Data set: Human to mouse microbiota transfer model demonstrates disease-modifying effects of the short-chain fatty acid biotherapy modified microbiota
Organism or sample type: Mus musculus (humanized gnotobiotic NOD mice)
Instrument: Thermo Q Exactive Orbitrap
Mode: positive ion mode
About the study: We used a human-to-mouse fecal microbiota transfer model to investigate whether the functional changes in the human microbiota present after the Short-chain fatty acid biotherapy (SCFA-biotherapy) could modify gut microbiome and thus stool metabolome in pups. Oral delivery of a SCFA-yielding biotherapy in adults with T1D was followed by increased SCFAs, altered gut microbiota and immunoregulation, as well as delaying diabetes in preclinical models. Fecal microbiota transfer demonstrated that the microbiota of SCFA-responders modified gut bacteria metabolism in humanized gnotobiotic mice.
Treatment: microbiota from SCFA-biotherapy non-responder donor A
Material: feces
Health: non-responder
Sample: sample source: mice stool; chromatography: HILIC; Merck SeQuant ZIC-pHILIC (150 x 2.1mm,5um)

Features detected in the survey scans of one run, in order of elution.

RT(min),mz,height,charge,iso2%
13.31,186.0767,2.0e6,-,-
13.31,222.1341,2.0e6,-,-
13.31,302.0872,1.9e6,-,-
13.32,203.1397,4.9e6,-,-
13.32,187.0720,2.1e6,-,-
13.32,290.1499,1.5e6,-,-
13.32,217.1554,1.5e6,-,-
13.32,464.2536,1.2e6,-,-
13.32,451.1927,1.2e6,-,-
13.34,331.2094,1.2e6,-,-
13.34,435.1998,1.2e6,-,-
13.35,267.1349,4.8e6,1,-
13.35,374.2400,3.2e6,-,-
13.35,302.1228,1.5e6,-,-
13.37,246.1344,2.8e6,-,-
13.37,256.0932,2.4e6,-,-
13.37,253.1552,2.2e6,-,-
13.37,430.1575,2.0e6,-,-
13.37,329.1469,1.9e6,-,-
13.37,417.1891,1.5e6,-,-
13.38,374.1452,1.7e6,-,-
13.38,310.1144,1.6e6,-,-
13.38,450.1241,1.4e6,-,-
13.38,186.0880,1.2e6,-,-
13.40,401.2049,2.2e6,-,-
13.40,317.1713,1.2e6,-,-
13.40,362.1453,1.2e6,-,-
13.43,289.1394,3.6e6,-,-
13.43,281.1120,2.3e6,-,-
13.43,339.1548,1.9e6,-,-
13.43,429.1444,1.9e6,-,-
13.43,351.1295,1.5e6,-,-
13.43,347.1575,1.4e6,-,-
13.43,355.1871,1.4e6,-,-
13.45,211.6061,1.9e6,-,-
13.45,192.1237,1.6e6,-,-
13.45,366.0641,1.4e6,-,-
13.45,444.2771,1.3e6,-,-
13.46,268.1035,1.6e6,-,-
13.48,399.2607,3.2e6,1,-
